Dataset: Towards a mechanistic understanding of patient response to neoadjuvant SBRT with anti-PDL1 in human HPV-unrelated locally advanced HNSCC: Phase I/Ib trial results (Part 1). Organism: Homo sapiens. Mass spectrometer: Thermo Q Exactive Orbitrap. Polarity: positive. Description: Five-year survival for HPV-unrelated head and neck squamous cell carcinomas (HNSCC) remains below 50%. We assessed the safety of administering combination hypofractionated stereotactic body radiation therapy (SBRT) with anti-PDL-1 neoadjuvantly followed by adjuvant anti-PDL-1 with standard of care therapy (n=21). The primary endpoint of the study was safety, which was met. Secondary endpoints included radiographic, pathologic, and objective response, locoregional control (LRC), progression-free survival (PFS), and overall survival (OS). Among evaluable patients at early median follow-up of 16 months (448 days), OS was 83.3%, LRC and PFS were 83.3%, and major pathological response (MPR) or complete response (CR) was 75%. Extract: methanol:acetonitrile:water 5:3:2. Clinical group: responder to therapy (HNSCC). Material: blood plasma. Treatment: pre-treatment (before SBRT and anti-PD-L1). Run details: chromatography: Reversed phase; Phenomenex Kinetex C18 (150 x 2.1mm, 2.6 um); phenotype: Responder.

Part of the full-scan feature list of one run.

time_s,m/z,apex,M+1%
143,83.040,2.2e4,-
143,156.065,1.2e4,-
143,119.053,9.9e3,-
143,669.175,9.1e3,-
143,614.776,7.8e3,-
143,180.065,7.8e3,-
143,71.025,7.2e3,-
144,70.041,1.1e4,-
144,170.081,1.1e4,-
144,115.070,1.1e4,-
144,178.081,9.4e3,-
144,795.571,8.8e3,-
144,555.176,8.0e3,-
144,133.076,7.6e3,-
144,299.079,1.3e4,-
144,465.128,1.1e4,-
144,391.284,9.4e3,-
144,140.035,7.9e3,-
144,108.056,1.2e5,-
144,447.117,2.0e4,-
144,281.051,1.1e4,-
144,247.096,1.1e4,-
144,70.030,1.0e4,-
144,123.069,9.6e3,-
144,131.533,8.1e3,-
144,390.111,7.6e3,-
144,299.061,6.9e3,-
144,145.985,6.7e3,-
145,665.350,1.4e5,35
145,660.394,1.2e5,37
145,135.003,8.3e3,-
145,121.975,7.7e3,-
145,167.930,9.5e3,-
146,140.126,6.7e3,-
146,136.076,1.4e4,-
146,222.098,1.2e4,-
146,100.027,8.4e3,-
146,112.095,7.4e3,-
146,123.055,1.7e5,-
146,611.167,1.9e4,-
146,145.097,1.4e4,-
146,299.258,1.2e4,-
146,356.070,1.2e4,-
146,595.135,1.0e4,-
146,137.065,1.0e4,-
146,192.124,9.7e3,-
146,179.129,9.3e3,-
146,72.058,9.2e3,-
146,146.060,9.2e3,-
146,194.081,8.7e3,-
146,151.050,8.5e3,-
146,215.103,8.2e3,-
146,203.093,7.9e3,-
147,307.274,2.2e4,-
147,85.053,1.1e4,-
147,794.565,1.1e4,-
147,771.570,9.1e3,-
147,178.072,7.3e3,-
147,120.081,7.1e3,-
148,86.072,1.2e4,-
148,79.042,1.0e4,-
148,128.034,6.6e3,-
148,111.056,1.4e5,-
148,98.048,8.2e4,-
148,851.439,2.6e4,-
148,796.581,2.1e4,-
148,83.082,1.4e4,-
148,240.232,1.1e4,-
148,127.074,9.6e3,-
148,158.964,8.0e3,-
148,101.037,7.9e3,-
148,178.097,1.2e4,-
148,139.157,1.2e4,-
148,114.079,1.1e4,-
148,189.077,1.1e4,-
148,158.056,1.1e4,-
148,67.030,8.9e3,-
148,114.030,8.9e3,-
148,151.069,8.6e3,-
148,182.081,7.9e3,-
148,110.080,6.9e3,-
149,227.154,1.0e4,-
149,119.053,7.9e3,-
149,204.124,7.6e3,-
150,113.060,5.4e4,-
150,234.098,1.1e4,-
150,145.985,8.3e3,-
150,76.059,1.8e4,-
150,114.043,1.1e4,-
150,360.362,1.1e4,-
150,192.088,1.0e4,-
150,130.098,9.2e3,-
150,140.126,7.4e3,-
151,160.080,1.1e4,-
151,127.062,9.3e3,-
151,268.263,8.2e3,-
151,103.087,1.3e4,-
151,216.088,1.1e4,-
151,73.077,1.1e4,-
151,162.077,1.0e4,-
151,112.059,7.5e3,-
152,654.331,7.7e4,-
152,838.508,1.3e4,-
152,133.076,7.8e3,-
152,104.107,3.0e5,-
152,637.305,6.8e4,29
152,430.389,2.9e4,-
152,343.295,2.7e4,-
152,88.113,2.0e4,-
152,173.078,1.2e4,-
152,279.232,1.2e4,-
152,100.113,1.1e4,-
152,797.585,1.1e4,-
152,194.140,1.0e4,-
152,766.572,9.8e3,-
152,595.135,8.5e3,-
153,610.183,1.4e4,-
153,169.072,1.4e4,-
153,189.077,9.8e3,-
153,178.072,9.6e3,-
153,121.051,9.4e3,-
153,216.124,9.2e3,-
153,127.106,9.1e3,-
153,140.036,9.0e3,-
153,170.096,8.7e3,-
153,100.027,7.9e3,-
153,147.079,1.3e4,-
153,228.232,1.3e4,-
153,118.065,1.0e4,-
153,736.574,9.0e3,-
153,428.373,2.1e4,-
153,166.086,1.2e4,-
153,744.552,1.1e4,-
153,135.003,1.0e4,-
153,113.091,1.0e4,-
153,70.041,1.0e4,-
153,154.050,8.5e3,-
153,116.053,8.5e3,-
154,144.982,1.7e5,-
154,112.063,1.1e5,-
154,82.042,1.4e4,-
154,101.048,1.3e4,-
154,203.093,1.1e4,-
154,115.076,1.0e4,-
154,132.066,1.0e4,-
154,152.045,9.5e3,-
154,178.081,9.2e3,-
154,245.114,8.8e3,-
154,160.097,8.2e3,-
155,196.119,1.3e4,-
155,356.070,1.2e4,-
155,669.174,9.1e3,-
155,299.079,9.0e3,-
155,146.117,4.5e4,-
155,124.076,1.1e4,-
155,204.124,8.3e3,-
155,338.341,3.4e5,25
155,122.097,1.7e4,-
155,636.758,1.1e4,-
155,512.415,1.1e4,-
155,254.248,1.0e4,-
155,675.542,7.9e3,-
155,835.602,7.3e3,-
156,104.107,3.0e5,7
156,121.975,1.5e4,-
156,168.065,1.1e4,-
156,109.059,1.1e4,-
156,73.077,9.0e3,-
157,600.467,1.6e4,-
157,831.568,9.0e3,-
157,112.095,7.8e3,-
157,556.441,1.6e4,-
157,222.098,8.1e3,-
157,468.389,1.5e4,-
157,726.559,1.1e4,-
157,81.018,8.3e3,-
158,151.050,8.8e3,-
158,133.076,7.8e3,-
158,424.363,1.9e4,-
158,380.337,1.7e4,-
158,196.091,8.2e3,-
159,127.062,1.2e4,-
159,595.156,1.1e4,-
159,115.070,9.6e3,-
159,236.114,9.0e3,-
159,70.030,1.2e4,-
159,101.048,1.1e4,-
159,209.103,1.1e4,-
159,257.114,1.0e4,-
159,297.242,1.0e4,-
159,140.036,8.1e3,-
159,178.081,7.5e3,-
159,69.071,1.2e4,-
159,83.037,1.1e4,-
159,151.070,1.0e4,-
159,181.085,9.6e3,-
159,127.074,8.7e3,-
160,123.056,1.7e5,-
160,113.060,5.4e4,-
160,154.086,2.6e4,-
160,141.015,1.8e4,-
160,139.158,1.7e4,-
160,224.067,1.5e4,-
160,216.088,1.3e4,-
160,465.128,1.2e4,-
160,125.059,1.1e4,-
160,167.081,1.1e4,-
160,70.041,1.0e4,-
160,86.037,1.0e4,-
160,151.087,1.0e4,-
160,114.043,9.8e3,-
160,97.053,9.7e3,-
160,248.059,9.2e3,-
160,180.065,8.9e3,-
160,281.052,8.7e3,-
160,154.093,8.3e3,-
160,149.090,8.1e3,-
160,216.124,7.5e3,-
160,129.102,1.1e4,-
160,168.113,1.0e4,-
160,203.093,9.5e3,-
160,140.127,9.0e3,-
160,72.058,9.0e3,-
161,83.040,2.3e4,-
161,299.079,9.5e3,-
161,83.082,1.8e4,-
161,227.104,9.5e3,-
161,198.107,1.5e4,-
161,115.039,1.2e4,-
161,189.077,1.1e4,-
161,269.211,1.1e4,-
161,180.113,1.1e4,-
161,150.077,1.0e4,-
161,156.065,9.0e3,-
161,178.098,8.5e3,-
161,153.127,8.5e3,-
161,123.069,8.3e3,-
161,179.056,7.7e3,-
162,82.639,2.5e4,-
162,83.486,2.3e4,-
162,170.081,1.1e4,-
162,106.040,9.1e3,-
162,350.326,1.4e4,-
163,794.565,1.6e4,-
163,829.554,1.1e4,-
163,121.975,1.1e4,-
163,443.334,1.1e4,-
163,783.068,1.0e4,-
163,180.124,7.4e3,-
163,808.582,1.5e5,51
163,805.554,3.3e4,-
163,725.556,2.8e4,39
163,438.379,1.9e4,-
163,83.041,1.6e4,-
163,785.651,1.4e4,-
163,840.523,1.2e4,-
163,158.056,1.2e4,-
163,222.099,8.6e3,-
163,796.581,2.7e4,51
163,394.353,2.1e4,-
163,482.405,2.1e4,-
163,811.602,1.8e4,-
163,830.565,1.7e4,-
163,813.682,1.5e4,-
163,355.282,1.5e4,-
163,115.076,1.1e4,-
163,374.098,1.1e4,-
163,137.107,1.0e4,-
163,391.284,8.9e3,-
164,554.176,7.3e4,51
164,526.431,1.7e4,-
164,796.524,1.5e4,-
164,838.509,1.4e4,-
164,281.247,1.4e4,-
164,733.556,1.2e4,-
164,771.571,1.1e4,-
164,399.308,9.6e3,-
164,746.565,9.2e3,-
164,234.098,1.0e4,-
164,230.103,1.0e4,-
165,247.096,1.2e4,-
165,281.051,1.0e4,-
165,121.040,9.9e3,-
165,782.060,1.1e4,-
165,793.556,8.3e3,-
166,184.073,4.5e4,-
166,168.113,9.0e3,-
166,145.985,8.4e3,-
166,181.026,6.6e3,-
166,810.596,4.0e4,-
166,828.551,2.0e4,-
166,254.248,1.3e4,-
166,636.758,1.1e4,-
166,119.082,1.2e4,-
166,831.569,9.4e3,-
167,111.092,1.6e5,-
167,115.051,1.3e5,-
167,762.591,7.6e4,22
167,807.571,7.0e4,-
167,146.117,5.7e4,-
167,520.339,2.9e4,-
167,122.097,2.6e4,-
167,766.573,1.8e4,-
167,832.582,1.6e4,-
167,776.606,1.4e4,-
167,223.988,1.4e4,-
167,169.145,1.4e4,-
167,705.581,1.4e4,-
167,798.538,1.3e4,-
167,150.128,1.3e4,-
167,129.139,1.3e4,-
167,227.154,1.3e4,-
167,213.983,1.1e4,-
167,523.359,1.1e4,-
167,544.338,1.1e4,-
167,811.667,1.1e4,-
167,744.552,1.0e4,-
167,167.081,1.0e4,-
167,614.777,9.7e3,-
167,226.216,8.8e3,-
167,194.117,8.0e3,-
167,80.949,8.3e4,-
167,281.165,1.1e4,-
168,269.226,4.1e4,-
168,156.065,9.0e3,-
168,812.612,8.2e3,-
168,113.060,4.1e4,-
168,135.003,8.8e3,-
169,100.113,1.2e4,-
169,282.279,9.5e3,-
169,109.102,8.9e3,-
169,130.098,1.1e4,-
169,112.095,1.1e4,-
169,170.096,9.7e3,-
170,112.896,1.5e4,-
170,96.922,1.4e4,-
170,240.232,1.3e4,-
170,87.045,9.1e3,-
170,166.086,8.4e3,-
170,102.068,8.1e3,-
170,104.107,2.4e5,-
170,121.975,1.1e4,-
170,85.061,1.1e4,-
170,281.051,9.1e3,-
170,99.044,1.2e4,-
170,629.195,8.0e3,-
171,146.081,1.3e4,-
171,135.075,1.0e4,-
171,99.069,1.0e4,-
171,150.086,9.3e3,-
171,241.119,8.6e3,-
171,259.130,8.2e3,-
171,123.055,1.8e5,-
171,150.077,1.3e4,-
171,151.087,1.1e4,-
171,224.067,1.0e4,-
171,139.158,9.9e3,-
171,124.076,9.9e3,-
171,111.044,9.7e3,-
171,100.087,8.7e3,-
172,178.097,1.4e4,-
172,595.157,1.1e4,-
172,89.507,8.8e3,-
173,82.639,1.9e4,-
173,236.114,1.1e4,-
173,115.039,1.0e4,-
173,268.263,1.3e4,-
173,167.930,9.2e3,-
173,213.983,9.0e3,-
173,768.587,8.7e3,-
174,181.145,1.0e4,-
174,215.104,1.0e4,-
174,168.065,9.9e3,-
174,231.135,9.5e3,-
174,247.096,9.3e3,-
174,186.131,9.0e3,-
174,115.070,8.4e3,-
174,256.263,2.2e4,-
174,105.111,1.5e4,-
174,164.093,1.2e4,-
174,154.134,1.0e4,-
174,114.079,1.2e4,-
174,73.077,1.2e4,-
174,100.053,1.1e4,-
174,91.051,8.4e3,-
175,282.279,1.5e4,-
175,269.211,1.2e4,-
175,170.081,1.2e4,-
175,154.093,1.2e4,-
175,107.048,9.5e3,-
175,102.068,9.1e3,-
175,108.056,1.9e5,-
175,123.055,1.7e5,-
175,297.242,1.0e4,-
175,94.041,9.1e3,-
176,197.067,1.2e4,-
176,103.087,1.1e4,-
176,164.069,1.0e4,-
176,112.059,9.4e3,-
176,785.651,8.8e3,-
